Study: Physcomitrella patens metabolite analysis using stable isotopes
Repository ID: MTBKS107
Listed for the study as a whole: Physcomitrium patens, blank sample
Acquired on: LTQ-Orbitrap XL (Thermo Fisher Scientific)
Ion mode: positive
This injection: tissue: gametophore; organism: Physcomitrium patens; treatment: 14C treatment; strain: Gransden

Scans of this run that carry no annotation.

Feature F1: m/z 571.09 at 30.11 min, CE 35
TOP, above 70% of base peak	419.07
HIGH, 30-70%	420.10
MID, 10-30%	393.12; 421.17
LOW, below 10%	287.14; 394.18; 395.13; 435.14; 436.22; 437.12; 529.14; 543.19

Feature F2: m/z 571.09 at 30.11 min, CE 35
TOP, above 70% of base peak	420.12
HIGH, 30-70%	419.12
MID, 10-30%	393.09; 394.11; 421.12; 571.15
LOW, below 10%	288.09; 395.19; 435.12; 436.16; 437.16; 530.15; 544.21

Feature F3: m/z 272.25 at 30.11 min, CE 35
TOP, above 70% of base peak	216.19; 230.21
HIGH, 30-70%	176.21; 215.31
MID, 10-30%	109.16; 110.14; 119.11; 121.07; 135.07; 136.19; 161.12; 162.18; 175.17; 188.16; 201.28; 202.21; 229.19; 244.07

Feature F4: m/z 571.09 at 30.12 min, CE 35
TOP, above 70% of base peak	420.14; 421.13
HIGH, 30-70%	419.28; 422.15
MID, 10-30%	394.18; 395.12; 437.15
LOW, below 10%	287.16; 288.27; 393.31; 396.16; 436.15; 438.12; 447.00; 530.26; 531.18; 545.17; 555.22

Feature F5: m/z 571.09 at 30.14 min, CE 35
TOP, above 70% of base peak	419.07
HIGH, 30-70%	420.11
MID, 10-30%	393.09; 421.12
LOW, below 10%	287.17; 394.09; 395.17; 435.07; 436.14; 437.16; 529.04; 530.17; 543.10

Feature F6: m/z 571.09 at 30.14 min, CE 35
TOP, above 70% of base peak	420.12
HIGH, 30-70%	419.09
MID, 10-30%	393.26; 394.20; 421.14; 571.15
LOW, below 10%	287.18; 395.26; 435.24; 436.15; 437.15; 530.13; 544.12

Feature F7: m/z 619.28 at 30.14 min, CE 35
TOP, above 70% of base peak	601.20
HIGH, 30-70%	591.16
MID, 10-30%	456.23; 573.31
LOW, below 10%	398.30; 428.31; 438.32; 454.20; 464.17; 470.14; 482.25

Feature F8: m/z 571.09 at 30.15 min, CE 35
TOP, above 70% of base peak	420.14; 421.10
HIGH, 30-70%	419.17
MID, 10-30%	393.31; 394.21; 395.13; 422.17
LOW, below 10%	287.03; 288.09; 396.18; 436.15; 437.13; 438.22; 447.22; 531.15; 532.24; 545.21; 555.13

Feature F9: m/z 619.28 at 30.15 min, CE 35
TOP, above 70% of base peak	602.21
HIGH, 30-70%	591.19; 592.22; 601.25
MID, 10-30%	456.23; 457.20; 574.32
LOW, below 10%	398.22; 428.25; 438.39; 439.25; 455.56; 464.23; 465.20; 470.15; 482.23; 483.19; 573.27

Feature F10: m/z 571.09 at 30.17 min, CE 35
TOP, above 70% of base peak	419.10
HIGH, 30-70%	420.12
MID, 10-30%	393.16; 421.22
LOW, below 10%	287.16; 394.12; 395.21; 435.11; 437.17; 529.04; 543.03

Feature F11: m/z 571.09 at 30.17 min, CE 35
TOP, above 70% of base peak	420.12
HIGH, 30-70%	419.13; 421.09
MID, 10-30%	393.16; 394.14; 571.15
LOW, below 10%	287.11; 395.23; 435.16; 436.20; 437.11; 530.11; 531.24; 544.17

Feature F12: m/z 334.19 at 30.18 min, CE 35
TOP, above 70% of base peak	278.05
HIGH, 30-70%	244.18

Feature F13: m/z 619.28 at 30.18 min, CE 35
TOP, above 70% of base peak	601.12
HIGH, 30-70%	591.18
MID, 10-30%	456.13; 573.25
LOW, below 10%	398.29; 428.17; 438.26; 454.33; 464.20; 470.09; 482.08

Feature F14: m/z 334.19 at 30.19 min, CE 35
TOP, above 70% of base peak	279.09
HIGH, 30-70%	245.18
MID, 10-30%	278.23
LOW, below 10%	244.24

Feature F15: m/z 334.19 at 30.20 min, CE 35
TOP, above 70% of base peak	278.08
HIGH, 30-70%	244.13
MID, 10-30%	245.24; 279.03

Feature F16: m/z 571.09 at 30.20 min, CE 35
TOP, above 70% of base peak	419.12
MID, 10-30%	393.13; 420.08
LOW, below 10%	287.17; 394.10; 435.14; 529.08; 543.15; 571.14

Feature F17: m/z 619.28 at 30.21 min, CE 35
TOP, above 70% of base peak	601.19
HIGH, 30-70%	456.25; 591.15
MID, 10-30%	573.27
LOW, below 10%	398.20; 428.32; 438.23; 454.21; 464.26; 470.23; 482.26

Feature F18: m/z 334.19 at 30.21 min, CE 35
TOP, above 70% of base peak	278.99
HIGH, 30-70%	245.15
LOW, below 10%	229.13; 244.17

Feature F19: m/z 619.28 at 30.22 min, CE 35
TOP, above 70% of base peak	602.21
HIGH, 30-70%	456.26; 591.15; 592.22; 601.20
MID, 10-30%	457.29; 574.29
LOW, below 10%	428.26; 429.32; 438.26; 439.22; 455.45; 464.15; 465.21; 470.21; 482.17; 483.21; 573.31

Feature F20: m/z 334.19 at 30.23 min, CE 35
TOP, above 70% of base peak	278.06
HIGH, 30-70%	244.20; 279.10
MID, 10-30%	245.12

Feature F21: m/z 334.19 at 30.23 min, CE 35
TOP, above 70% of base peak	279.00
HIGH, 30-70%	245.06

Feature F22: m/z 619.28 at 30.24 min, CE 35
TOP, above 70% of base peak	601.24
HIGH, 30-70%	591.18
MID, 10-30%	456.19; 573.33
LOW, below 10%	398.26; 428.17; 438.18; 454.29; 464.18; 470.10; 482.11

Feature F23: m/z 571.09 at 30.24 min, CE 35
TOP, above 70% of base peak	419.12
MID, 10-30%	393.14; 420.16
LOW, below 10%	287.19; 394.14; 435.15; 529.10; 543.08; 571.15

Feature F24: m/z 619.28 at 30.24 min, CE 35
TOP, above 70% of base peak	602.27
HIGH, 30-70%	592.32; 601.47
MID, 10-30%	456.25; 457.28; 574.31; 591.21
LOW, below 10%	399.31; 428.24; 429.18; 438.08; 439.25; 464.23; 465.30; 471.19; 482.14; 483.22; 573.48

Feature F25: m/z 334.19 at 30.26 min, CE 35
TOP, above 70% of base peak	278.12
HIGH, 30-70%	244.14
MID, 10-30%	245.15; 279.10

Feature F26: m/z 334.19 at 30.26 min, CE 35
TOP, above 70% of base peak	279.17
HIGH, 30-70%	245.17
MID, 10-30%	278.21
LOW, below 10%	244.42

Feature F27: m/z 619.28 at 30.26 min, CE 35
TOP, above 70% of base peak	601.21
HIGH, 30-70%	591.20
MID, 10-30%	456.14; 573.32
LOW, below 10%	398.19; 428.24; 438.24; 454.20; 464.18; 470.20; 482.24

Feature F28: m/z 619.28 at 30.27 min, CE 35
TOP, above 70% of base peak	602.22
HIGH, 30-70%	592.18; 601.22
MID, 10-30%	456.24; 457.21; 574.28; 591.12
LOW, below 10%	428.26; 429.21; 438.11; 439.26; 464.19; 465.25; 470.28; 471.17; 482.23; 483.26; 573.27

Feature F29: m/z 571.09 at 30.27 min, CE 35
TOP, above 70% of base peak	419.09
MID, 10-30%	393.12; 420.13
LOW, below 10%	287.13; 394.12; 435.13; 436.28; 529.16; 543.10; 571.10

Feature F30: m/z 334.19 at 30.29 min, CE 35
TOP, above 70% of base peak	278.06
HIGH, 30-70%	244.16; 279.06
MID, 10-30%	245.10

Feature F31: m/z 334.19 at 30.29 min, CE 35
TOP, above 70% of base peak	278.99
HIGH, 30-70%	245.17
LOW, below 10%	244.41

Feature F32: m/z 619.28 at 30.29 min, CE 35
TOP, above 70% of base peak	601.21
HIGH, 30-70%	591.24
MID, 10-30%	456.15; 573.24
LOW, below 10%	398.22; 428.29; 438.25; 454.36; 464.25; 470.33; 482.16

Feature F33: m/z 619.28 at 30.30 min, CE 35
TOP, above 70% of base peak	602.26
HIGH, 30-70%	592.20; 601.25
MID, 10-30%	456.37; 457.35; 574.26; 591.21
LOW, below 10%	428.22; 429.17; 438.29; 439.28; 455.70; 464.21; 465.22; 471.28; 482.18; 483.25; 573.32

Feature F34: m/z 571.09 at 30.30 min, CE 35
TOP, above 70% of base peak	419.07
MID, 10-30%	393.11; 420.08
LOW, below 10%	287.16; 394.12; 435.17; 529.11; 543.12; 571.14

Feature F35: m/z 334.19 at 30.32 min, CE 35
TOP, above 70% of base peak	278.04
HIGH, 30-70%	244.21
MID, 10-30%	279.15
LOW, below 10%	228.10; 245.21; 262.11

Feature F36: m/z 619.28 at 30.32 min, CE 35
TOP, above 70% of base peak	601.22
HIGH, 30-70%	591.19
MID, 10-30%	456.25
LOW, below 10%	398.30; 428.33; 438.19; 464.20; 470.10; 482.16; 573.36

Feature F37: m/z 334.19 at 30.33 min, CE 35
TOP, above 70% of base peak	278.97
HIGH, 30-70%	245.17
LOW, below 10%	244.34; 317.28

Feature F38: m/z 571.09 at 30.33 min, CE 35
TOP, above 70% of base peak	419.11
MID, 10-30%	393.15; 420.10
LOW, below 10%	287.13; 394.19; 435.17; 445.07; 529.13; 543.17; 571.21

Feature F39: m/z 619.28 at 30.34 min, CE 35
TOP, above 70% of base peak	602.28
HIGH, 30-70%	592.25; 601.41
MID, 10-30%	456.13; 457.23; 574.29; 591.23
LOW, below 10%	398.21; 428.23; 429.33; 438.26; 439.26; 464.25; 465.27; 470.14; 482.21; 483.14; 573.42

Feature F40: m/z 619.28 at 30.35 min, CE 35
TOP, above 70% of base peak	601.23
HIGH, 30-70%	602.23
MID, 10-30%	456.20; 591.21; 592.28
LOW, below 10%	398.25; 428.24; 438.31; 439.33; 454.17; 455.56; 457.22; 464.26; 465.26; 470.21; 482.27; 573.26; 574.25

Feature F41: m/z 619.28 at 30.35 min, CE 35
TOP, above 70% of base peak	601.39; 602.25
HIGH, 30-70%	592.21
MID, 10-30%	456.32; 457.20; 591.22
LOW, below 10%	398.28; 399.21; 429.29; 438.22; 439.26; 455.70; 464.23; 465.28; 482.24; 483.32; 573.29; 574.28

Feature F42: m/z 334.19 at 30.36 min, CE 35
TOP, above 70% of base peak	278.06
HIGH, 30-70%	244.17
LOW, below 10%	313.26

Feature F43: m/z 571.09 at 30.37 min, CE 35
TOP, above 70% of base peak	419.12
MID, 10-30%	393.14; 420.12
LOW, below 10%	287.11; 394.24; 435.19; 445.12; 529.23; 543.16; 571.19

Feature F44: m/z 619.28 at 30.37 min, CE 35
TOP, above 70% of base peak	602.27; 603.24
HIGH, 30-70%	593.24
MID, 10-30%	456.42; 457.28; 458.23; 592.21
LOW, below 10%	399.25; 429.24; 430.32; 439.24; 440.35; 465.17; 466.33; 483.21; 484.19; 574.28; 575.25

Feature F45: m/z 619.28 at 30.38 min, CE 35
TOP, above 70% of base peak	601.23
HIGH, 30-70%	602.23
MID, 10-30%	456.12; 591.20; 592.34
LOW, below 10%	398.24; 428.28; 438.19; 439.25; 457.16; 464.18; 470.14; 482.22; 483.29; 573.33; 574.34

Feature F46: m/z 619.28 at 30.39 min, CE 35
TOP, above 70% of base peak	602.20
HIGH, 30-70%	601.23
MID, 10-30%	456.22; 457.32; 591.25; 592.30
LOW, below 10%	398.20; 428.26; 429.33; 438.31; 439.29; 455.49; 464.26; 465.35; 482.22; 483.21; 573.29; 574.36

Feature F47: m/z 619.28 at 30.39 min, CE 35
TOP, above 70% of base peak	602.28; 603.27
HIGH, 30-70%	593.33
MID, 10-30%	457.27; 458.23; 592.26
LOW, below 10%	399.26; 439.30; 440.23; 456.44; 465.29; 466.22; 471.24; 483.14; 484.16; 574.33; 575.33; 591.56

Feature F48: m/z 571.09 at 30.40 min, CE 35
TOP, above 70% of base peak	419.09
MID, 10-30%	393.12; 420.15
LOW, below 10%	287.20; 394.14; 435.18; 445.13; 529.13; 543.16; 553.21; 571.19

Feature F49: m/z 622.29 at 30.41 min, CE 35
TOP, above 70% of base peak	604.26
HIGH, 30-70%	603.45
MID, 10-30%	457.41; 458.23; 593.37; 594.35
LOW, below 10%	400.21; 440.28; 441.28; 456.36; 459.33; 466.29; 467.28; 484.20; 575.18; 576.26; 592.56; 602.71

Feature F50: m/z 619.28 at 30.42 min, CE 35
TOP, above 70% of base peak	601.24
HIGH, 30-70%	602.25
MID, 10-30%	456.14; 591.19; 592.22
LOW, below 10%	398.22; 428.23; 438.21; 439.36; 457.21; 464.26; 470.09; 482.20; 573.24; 574.31

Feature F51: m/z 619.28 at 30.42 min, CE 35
TOP, above 70% of base peak	602.24
HIGH, 30-70%	592.21; 601.47
MID, 10-30%	456.18; 457.31; 591.21
LOW, below 10%	398.18; 399.22; 429.38; 438.23; 439.28; 464.30; 465.18; 482.23; 483.28; 573.33; 574.27

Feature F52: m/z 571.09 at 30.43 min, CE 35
TOP, above 70% of base peak	419.09
MID, 10-30%	393.13; 420.09
LOW, below 10%	287.19; 394.13; 435.15; 445.13; 529.06; 543.23; 553.24; 571.15

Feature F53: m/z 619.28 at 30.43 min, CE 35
TOP, above 70% of base peak	603.22
MID, 10-30%	457.22; 592.32; 593.22; 602.24
LOW, below 10%	439.28; 440.29; 456.25; 458.25; 466.21; 483.18; 484.14; 574.11; 575.28

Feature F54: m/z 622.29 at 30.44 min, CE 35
TOP, above 70% of base peak	604.25
MID, 10-30%	593.41; 594.21; 603.38
LOW, below 10%	440.35; 441.32; 457.22; 458.21; 459.25; 466.26; 484.15; 485.22; 575.80; 576.44

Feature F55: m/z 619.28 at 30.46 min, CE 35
TOP, above 70% of base peak	601.18
HIGH, 30-70%	602.25
MID, 10-30%	456.21; 591.18; 592.32
LOW, below 10%	398.28; 428.13; 438.23; 439.34; 457.19; 464.17; 470.24; 482.13; 483.22; 573.29; 574.22

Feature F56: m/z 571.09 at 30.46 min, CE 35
TOP, above 70% of base peak	419.09
MID, 10-30%	393.09; 420.14; 445.12
LOW, below 10%	287.10; 394.29; 435.14; 446.17; 529.15; 543.09; 553.14; 571.03

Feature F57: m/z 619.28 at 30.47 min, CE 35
TOP, above 70% of base peak	602.24
MID, 10-30%	457.31; 592.23; 601.43
LOW, below 10%	399.35; 438.29; 439.22; 456.24; 465.22; 483.25; 574.24; 591.38

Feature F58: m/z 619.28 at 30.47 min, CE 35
TOP, above 70% of base peak	603.23
MID, 10-30%	593.24
LOW, below 10%	439.28; 440.32; 456.36; 457.24; 458.19; 466.30; 484.20; 574.66; 575.33; 592.26; 602.09

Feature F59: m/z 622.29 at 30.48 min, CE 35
TOP, above 70% of base peak	604.20
MID, 10-30%	594.30
LOW, below 10%	457.39; 458.17; 459.24; 485.31; 576.27; 593.14

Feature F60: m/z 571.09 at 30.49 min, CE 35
TOP, above 70% of base peak	419.10
HIGH, 30-70%	420.11; 445.12
MID, 10-30%	393.17; 421.16; 446.17; 553.21
LOW, below 10%	287.09; 288.16; 394.19; 435.10; 447.24; 497.13; 529.05; 552.48; 554.12; 555.16; 571.20
